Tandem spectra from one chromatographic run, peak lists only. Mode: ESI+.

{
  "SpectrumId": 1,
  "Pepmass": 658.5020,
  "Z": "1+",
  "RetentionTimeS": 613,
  "mz_values": [190.0663, 227.0914, 297.2042, 304.1153, 322.1252, 348.2016, 389.6985, 416.2406, 434.2508, 480.4500, 500.2182, 546.3752, 658.5005],
  "intensity_values": [1, 2, 1, 2, 3, 1, 1, 3, 13, 1, 1, 11, 100]
}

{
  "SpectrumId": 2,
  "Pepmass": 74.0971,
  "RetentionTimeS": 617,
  "mz_values": [56.0502, 57.0342, 74.0970],
  "intensity_values": [62, 4, 100]
}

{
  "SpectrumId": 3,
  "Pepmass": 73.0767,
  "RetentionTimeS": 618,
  "mz_values": [56.0502, 73.0766],
  "intensity_values": [60, 100]
}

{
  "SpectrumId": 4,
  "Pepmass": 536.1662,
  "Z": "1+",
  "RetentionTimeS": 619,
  "mz_values": [73.0474, 91.0578, 114.0735, 149.0448, 167.0554, 225.0427, 266.9987, 281.0503, 283.0298, 299.0611, 344.9760, 359.0277, 415.0365, 503.1062],
  "intensity_values": [22, 40, 13, 18, 38, 11, 14, 13, 21, 100, 21, 8, 18, 8]
}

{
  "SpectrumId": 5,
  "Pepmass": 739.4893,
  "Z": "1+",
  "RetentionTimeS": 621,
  "mz_values": [60.9374, 85.0765, 200.9397, 308.1479, 311.1244, 463.3012, 531.1432, 575.4280, 611.0617, 739.4821],
  "intensity_values": [3, 3, 3, 16, 6, 14, 3, 54, 3, 100]
}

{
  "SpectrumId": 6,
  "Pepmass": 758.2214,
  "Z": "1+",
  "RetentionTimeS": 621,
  "mz_values": [73.0474, 91.0578, 114.0735, 149.0448, 167.0552, 225.0427, 239.0945, 283.0298, 299.0611, 344.9760, 355.0696, 359.0277, 415.0361, 429.0880],
  "intensity_values": [53, 99, 41, 30, 51, 39, 25, 22, 100, 20, 17, 30, 17, 20]
}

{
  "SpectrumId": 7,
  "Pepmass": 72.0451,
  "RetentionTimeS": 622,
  "mz_values": [53.0395, 54.0345, 55.0186, 55.0550, 56.0502, 57.0580, 72.0450],
  "intensity_values": [6, 5, 15, 100, 7, 37, 50]
}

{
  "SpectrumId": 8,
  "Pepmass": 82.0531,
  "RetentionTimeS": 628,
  "mz_values": [54.0346, 55.0379, 67.0298, 67.0422, 82.0531],
  "intensity_values": [44, 100, 5, 17, 21]
}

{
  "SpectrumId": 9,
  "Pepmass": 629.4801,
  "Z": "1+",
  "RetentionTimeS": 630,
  "mz_values": [57.0706, 57.9264, 170.0364, 226.0995, 250.0624, 282.1605, 306.1238, 322.3004, 362.1879, 418.2500, 474.3137, 519.4619, 530.3763, 586.4384],
  "intensity_values": [29, 5, 11, 6, 58, 6, 49, 4, 65, 99, 98, 6, 91, 100]
}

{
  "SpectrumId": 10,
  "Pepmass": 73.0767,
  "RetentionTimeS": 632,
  "mz_values": [56.0502, 73.0766],
  "intensity_values": [62, 100]
}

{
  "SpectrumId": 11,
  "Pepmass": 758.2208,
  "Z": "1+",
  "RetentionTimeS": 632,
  "mz_values": [73.0474, 91.0578, 114.0736, 149.0448, 167.0554, 225.0428, 239.0948, 283.0299, 299.0612, 344.9759, 355.0692, 359.0278, 415.0361, 429.0881],
  "intensity_values": [48, 89, 31, 26, 45, 30, 24, 18, 100, 17, 19, 30, 18, 24]
}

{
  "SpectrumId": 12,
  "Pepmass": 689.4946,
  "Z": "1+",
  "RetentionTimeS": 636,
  "mz_values": [64.9435, 152.0596, 266.9621, 353.1192, 465.2449, 577.3687, 689.4941],
  "intensity_values": [2, 1, 2, 6, 11, 11, 100]
}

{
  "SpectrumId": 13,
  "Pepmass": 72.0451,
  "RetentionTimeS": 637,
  "mz_values": [53.0393, 55.0186, 55.0549, 56.0502, 57.0580, 70.0656, 72.0449],
  "intensity_values": [5, 17, 100, 7, 41, 5, 42]
}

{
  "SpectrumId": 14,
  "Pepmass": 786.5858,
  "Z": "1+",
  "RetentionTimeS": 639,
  "mz_values": [88.9293, 166.9177, 248.2591, 253.0589, 281.1024, 292.1649, 432.1976, 450.2074, 488.2615, 544.3232, 560.5194, 562.3332, 674.4620, 786.5823],
  "intensity_values": [3, 3, 3, 3, 5, 3, 14, 24, 5, 6, 3, 40, 27, 100]
}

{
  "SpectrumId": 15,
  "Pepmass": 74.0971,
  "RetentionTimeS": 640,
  "mz_values": [56.0502, 57.0341, 74.0970],
  "intensity_values": [43, 2, 100]
}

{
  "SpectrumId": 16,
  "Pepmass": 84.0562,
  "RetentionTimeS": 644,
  "mz_values": [56.0502, 57.0535, 67.0297, 67.0547, 84.0562],
  "intensity_values": [61, 100, 4, 5, 86]
}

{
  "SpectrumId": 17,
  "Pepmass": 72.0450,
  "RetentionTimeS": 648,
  "mz_values": [55.0185, 55.0550, 56.0501, 57.0580, 70.0658, 72.0450],
  "intensity_values": [18, 100, 9, 42, 5, 45]
}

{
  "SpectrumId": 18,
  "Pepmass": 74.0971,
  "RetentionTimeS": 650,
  "mz_values": [56.0502, 57.0341, 74.0969],
  "intensity_values": [39, 3, 100]
}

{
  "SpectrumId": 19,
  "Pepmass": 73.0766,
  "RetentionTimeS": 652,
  "mz_values": [56.0502, 73.0766],
  "intensity_values": [62, 100]
}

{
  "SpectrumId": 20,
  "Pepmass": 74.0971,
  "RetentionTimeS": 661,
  "mz_values": [56.0502, 57.0342, 74.0969],
  "intensity_values": [34, 2, 100]
}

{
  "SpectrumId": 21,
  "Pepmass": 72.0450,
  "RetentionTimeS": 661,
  "mz_values": [53.0393, 55.0186, 55.0550, 56.0502, 57.0580, 70.0657, 72.0450],
  "intensity_values": [5, 23, 100, 7, 38, 5, 42]
}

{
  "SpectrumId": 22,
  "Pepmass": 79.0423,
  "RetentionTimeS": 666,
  "mz_values": [52.0189, 79.0422],
  "intensity_values": [100, 16]
}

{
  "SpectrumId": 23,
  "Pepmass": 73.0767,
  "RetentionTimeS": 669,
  "mz_values": [56.0502, 73.0765],
  "intensity_values": [66, 100]
}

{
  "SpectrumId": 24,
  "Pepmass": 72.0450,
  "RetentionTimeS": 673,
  "mz_values": [53.0393, 55.0186, 55.0550, 56.0502, 57.0580, 70.0657, 72.0450],
  "intensity_values": [5, 27, 100, 7, 45, 5, 39]
}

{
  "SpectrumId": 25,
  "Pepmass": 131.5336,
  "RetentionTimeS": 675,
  "mz_values": [71.0883, 86.0968],
  "intensity_values": [4, 100]
}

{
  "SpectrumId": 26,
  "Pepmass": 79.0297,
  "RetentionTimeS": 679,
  "mz_values": [52.0189, 79.0295],
  "intensity_values": [100, 15]
}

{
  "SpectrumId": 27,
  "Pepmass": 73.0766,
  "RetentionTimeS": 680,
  "mz_values": [56.0502, 73.0765],
  "intensity_values": [71, 100]
}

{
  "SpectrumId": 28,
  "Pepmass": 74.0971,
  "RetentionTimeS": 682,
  "mz_values": [56.0502, 57.0342, 57.0705, 74.0969],
  "intensity_values": [35, 2, 2, 100]
}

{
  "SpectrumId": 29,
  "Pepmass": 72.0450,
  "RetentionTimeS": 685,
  "mz_values": [53.0393, 54.0345, 55.0186, 55.0549, 56.0502, 57.0580, 70.0657, 72.0450],
  "intensity_values": [5, 4, 24, 100, 7, 37, 5, 40]
}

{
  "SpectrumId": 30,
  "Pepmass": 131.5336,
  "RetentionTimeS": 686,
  "mz_values": [72.0815, 86.0968],
  "intensity_values": [4, 100]
}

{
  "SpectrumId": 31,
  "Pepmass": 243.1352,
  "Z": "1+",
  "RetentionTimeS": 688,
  "mz_values": [95.0606, 106.9508, 110.0715, 120.0557, 161.0819, 163.0982, 175.0978, 179.0928, 201.1135, 202.1088, 203.1159, 216.1232, 220.1187, 243.1380],
  "intensity_values": [5, 8, 5, 22, 100, 7, 6, 22, 10, 87, 6, 7, 41, 58]
}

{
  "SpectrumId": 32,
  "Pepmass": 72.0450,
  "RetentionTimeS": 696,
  "mz_values": [53.0393, 55.0186, 55.0550, 56.0502, 57.0580, 70.0657, 72.0450],
  "intensity_values": [5, 29, 100, 6, 42, 6, 38]
}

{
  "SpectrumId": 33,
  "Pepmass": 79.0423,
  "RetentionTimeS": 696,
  "mz_values": [52.0189, 79.0422],
  "intensity_values": [100, 15]
}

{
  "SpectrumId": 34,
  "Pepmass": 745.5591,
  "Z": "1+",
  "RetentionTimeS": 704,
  "mz_values": [59.0247, 71.8832, 88.9650, 91.0578, 109.1030, 361.9838, 409.1841, 521.3094, 633.4321, 725.3055, 745.5574],
  "intensity_values": [1, 2, 1, 2, 2, 2, 13, 12, 11, 2, 100]
}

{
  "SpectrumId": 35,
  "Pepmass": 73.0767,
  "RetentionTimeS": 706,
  "mz_values": [56.0502, 73.0766],
  "intensity_values": [82, 100]
}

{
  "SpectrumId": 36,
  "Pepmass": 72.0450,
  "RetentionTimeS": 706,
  "mz_values": [53.0394, 55.0186, 55.0550, 56.0502, 57.0580, 70.0658, 72.0450],
  "intensity_values": [5, 27, 100, 8, 48, 6, 44]
}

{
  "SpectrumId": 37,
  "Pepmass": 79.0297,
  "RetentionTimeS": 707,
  "mz_values": [52.0189, 79.0295],
  "intensity_values": [100, 15]
}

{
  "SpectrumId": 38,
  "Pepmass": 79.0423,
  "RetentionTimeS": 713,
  "mz_values": [52.0189, 79.0421],
  "intensity_values": [100, 15]
}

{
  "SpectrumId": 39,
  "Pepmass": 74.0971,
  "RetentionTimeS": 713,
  "mz_values": [56.0502, 57.0343, 74.0970],
  "intensity_values": [33, 2, 100]
}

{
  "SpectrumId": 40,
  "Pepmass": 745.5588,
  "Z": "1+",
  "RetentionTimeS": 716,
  "mz_values": [284.3271, 347.1801, 409.1822, 459.3128, 521.3093, 633.4318, 745.5563],
  "intensity_values": [4, 4, 25, 4, 25, 14, 100]
}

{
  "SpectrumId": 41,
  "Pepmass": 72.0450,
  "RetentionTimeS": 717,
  "mz_values": [55.0186, 55.0550, 56.0501, 57.0580, 70.0657, 72.0450],
  "intensity_values": [20, 100, 6, 43, 6, 36]
}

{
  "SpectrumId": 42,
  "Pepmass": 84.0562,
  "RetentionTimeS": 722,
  "mz_values": [56.0502, 57.0535, 84.0562],
  "intensity_values": [36, 65, 100]
}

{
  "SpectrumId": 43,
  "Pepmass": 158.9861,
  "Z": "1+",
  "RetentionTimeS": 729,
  "mz_values": [76.9334, 84.9601, 94.9438, 100.0247, 102.9705, 110.0088, 117.9596, 125.9862, 128.0192, 135.9700, 136.0079, 143.9968, 151.0351, 158.9859],
  "intensity_values": [56, 74, 17, 9, 12, 8, 100, 8, 42, 23, 6, 5, 15, 23]
}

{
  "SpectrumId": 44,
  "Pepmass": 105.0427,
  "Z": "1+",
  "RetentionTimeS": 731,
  "mz_values": [60.9004, 60.9584, 62.9564, 63.9292, 81.0148, 105.0452],
  "intensity_values": [5, 100, 6, 5, 20, 7]
}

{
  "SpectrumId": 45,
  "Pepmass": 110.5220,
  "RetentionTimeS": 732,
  "mz_values": [72.9376, 77.9993, 87.0045, 88.0046, 90.9480, 96.0097, 97.0099, 99.0139],
  "intensity_values": [8, 16, 100, 15, 4, 10, 7, 5]
}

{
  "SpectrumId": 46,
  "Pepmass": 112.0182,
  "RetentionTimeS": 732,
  "mz_values": [70.9423, 88.0046, 89.0024, 97.0099, 98.0076, 112.0180],
  "intensity_values": [8, 7, 100, 5, 54, 5]
}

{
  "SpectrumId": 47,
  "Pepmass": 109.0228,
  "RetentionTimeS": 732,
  "mz_values": [70.9423, 74.9982, 77.0016, 86.0068, 95.0120, 98.0137, 109.0224],
  "intensity_values": [5, 6, 13, 100, 10, 9, 4]
}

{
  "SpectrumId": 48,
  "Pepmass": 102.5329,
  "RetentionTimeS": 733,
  "mz_values": [56.9655, 70.0132, 70.9890, 79.0184, 88.0237],
  "intensity_values": [100, 10, 7, 48, 18]
}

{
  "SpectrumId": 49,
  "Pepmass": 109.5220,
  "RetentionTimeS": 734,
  "mz_values": [77.9993, 87.0044, 96.0096],
  "intensity_values": [12, 100, 11]
}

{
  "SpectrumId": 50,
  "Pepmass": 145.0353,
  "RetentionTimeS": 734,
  "mz_values": [62.9297, 103.9558, 121.9662, 122.0193, 145.0352],
  "intensity_values": [45, 13, 100, 34, 5]
}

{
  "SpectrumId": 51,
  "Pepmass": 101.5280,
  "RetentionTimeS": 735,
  "mz_values": [56.9655, 70.0131, 79.0184, 88.0236],
  "intensity_values": [100, 17, 50, 17]
}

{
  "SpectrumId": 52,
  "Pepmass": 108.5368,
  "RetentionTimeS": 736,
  "mz_values": [70.9423, 77.0016, 86.0068, 95.0120],
  "intensity_values": [5, 13, 100, 10]
}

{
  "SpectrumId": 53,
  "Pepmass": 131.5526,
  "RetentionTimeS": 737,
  "mz_values": [78.9975, 80.9931, 86.0968, 97.0080, 99.0036, 104.0089, 122.0193],
  "intensity_values": [6, 5, 11, 13, 53, 4, 100]
}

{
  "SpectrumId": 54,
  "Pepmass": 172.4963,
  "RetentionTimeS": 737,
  "mz_values": [88.9530, 90.9036, 97.0079, 99.0036, 104.0088, 107.9507, 122.0193, 130.9664, 131.9298, 132.0036, 145.0352, 148.9769, 149.9403, 150.0141],
  "intensity_values": [9, 9, 5, 30, 5, 5, 100, 9, 7, 36, 15, 11, 11, 90]
}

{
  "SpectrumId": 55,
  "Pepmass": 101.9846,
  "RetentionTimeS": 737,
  "mz_values": [56.9655, 70.0131, 79.0184, 88.0236],
  "intensity_values": [100, 16, 52, 21]
}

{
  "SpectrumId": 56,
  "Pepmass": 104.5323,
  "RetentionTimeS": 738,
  "mz_values": [60.9584, 72.0096, 81.0148, 90.0200],
  "intensity_values": [100, 9, 38, 19]
}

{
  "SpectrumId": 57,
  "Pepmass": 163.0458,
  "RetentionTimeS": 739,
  "mz_values": [84.9601, 116.9666, 122.0192, 138.0340, 139.9821, 140.0297, 163.0456],
  "intensity_values": [10, 5, 7, 8, 9, 100, 60]
}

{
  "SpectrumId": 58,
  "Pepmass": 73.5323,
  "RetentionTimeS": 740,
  "mz_values": [56.0502, 57.0341, 71.0921, 71.0953],
  "intensity_values": [100, 21, 8, 6]
}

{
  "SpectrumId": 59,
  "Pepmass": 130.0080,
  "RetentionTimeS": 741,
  "mz_values": [60.9584, 60.9871, 78.9976, 84.0448, 84.0812, 88.9530, 97.0079, 102.0132, 106.9634, 120.0237, 130.0078],
  "intensity_values": [5, 5, 21, 11, 4, 50, 100, 4, 10, 39, 4]
}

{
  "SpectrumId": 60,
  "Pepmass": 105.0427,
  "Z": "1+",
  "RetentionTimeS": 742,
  "mz_values": [60.9583, 63.9834, 64.0638, 71.8966, 72.0096, 81.0149, 100.8951, 105.0449],
  "intensity_values": [100, 4, 5, 8, 5, 19, 5, 9]
}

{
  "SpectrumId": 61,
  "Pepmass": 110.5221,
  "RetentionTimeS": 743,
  "mz_values": [56.9655, 72.9377, 77.9993, 87.0045, 88.0046, 88.0235, 96.0097, 97.0099],
  "intensity_values": [6, 8, 13, 100, 25, 4, 11, 14]
}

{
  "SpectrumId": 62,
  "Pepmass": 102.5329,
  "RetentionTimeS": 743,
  "mz_values": [56.9655, 70.0131, 79.0184, 88.0236],
  "intensity_values": [100, 12, 41, 20]
}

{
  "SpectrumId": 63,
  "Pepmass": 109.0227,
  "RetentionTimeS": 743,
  "mz_values": [56.9654, 74.9982, 77.0015, 86.0068, 95.0120, 98.0138, 109.0228],
  "intensity_values": [6, 6, 14, 100, 11, 12, 4]
}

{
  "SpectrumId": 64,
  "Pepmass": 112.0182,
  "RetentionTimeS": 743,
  "mz_values": [56.9654, 68.0081, 70.9422, 77.0133, 86.0186, 88.0048, 89.0023, 98.0077],
  "intensity_values": [10, 10, 14, 20, 9, 8, 100, 52]
}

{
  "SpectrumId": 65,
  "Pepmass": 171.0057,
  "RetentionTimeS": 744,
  "mz_values": [88.9530, 97.0079, 106.9634, 120.0237, 124.9738, 129.9792, 130.0079, 147.9895, 148.0182],
  "intensity_values": [100, 13, 18, 6, 5, 7, 8, 6, 8]
}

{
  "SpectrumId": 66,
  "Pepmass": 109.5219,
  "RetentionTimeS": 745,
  "mz_values": [72.9376, 77.9992, 86.0068, 87.0044, 96.0096],
  "intensity_values": [5, 14, 4, 100, 12]
}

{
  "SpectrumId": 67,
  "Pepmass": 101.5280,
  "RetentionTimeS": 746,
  "mz_values": [56.9655, 70.0131, 79.0183, 88.0235],
  "intensity_values": [100, 20, 53, 13]
}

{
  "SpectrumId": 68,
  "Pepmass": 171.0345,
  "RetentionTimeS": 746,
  "mz_values": [72.0450, 78.9976, 88.9530, 89.0714, 97.0079, 106.9634, 120.0237, 124.9737, 129.9792, 130.0080, 147.9896, 148.0184],
  "intensity_values": [4, 4, 100, 4, 17, 17, 8, 5, 7, 10, 5, 9]
}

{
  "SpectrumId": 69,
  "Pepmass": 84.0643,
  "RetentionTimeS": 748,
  "mz_values": [56.0502],
  "intensity_values": [100]
}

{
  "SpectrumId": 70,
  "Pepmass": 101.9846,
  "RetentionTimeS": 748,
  "mz_values": [56.9655, 70.0131, 79.0183, 88.0235],
  "intensity_values": [100, 13, 53, 22]
}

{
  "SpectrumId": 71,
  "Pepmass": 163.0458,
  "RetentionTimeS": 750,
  "mz_values": [80.9456, 98.9559, 116.9663, 122.0192, 138.0341, 139.9821, 140.0297, 163.0457],
  "intensity_values": [10, 4, 19, 7, 8, 31, 100, 47]
}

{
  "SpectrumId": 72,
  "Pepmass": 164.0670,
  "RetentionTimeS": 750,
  "mz_values": [81.9455, 82.0142, 84.9601, 100.0246, 116.9664, 117.9661, 118.0351, 123.0404, 139.9821, 140.0296, 140.9823, 141.0244, 141.0335],
  "intensity_values": [8, 16, 9, 100, 9, 11, 27, 13, 9, 22, 20, 61, 11]
}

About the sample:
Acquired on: Q Exactive Plus
Sample: extract: methanol/dichloromethane/ethyl acetate/acetonitrile 1:1:1:1; material: backyard soil; setting: city: Oklahoma City; method: C18 reverse phase, positive mode, Q Exactive Plus; state: OK
Data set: Universtiy of Oklahoma USA soils 2019
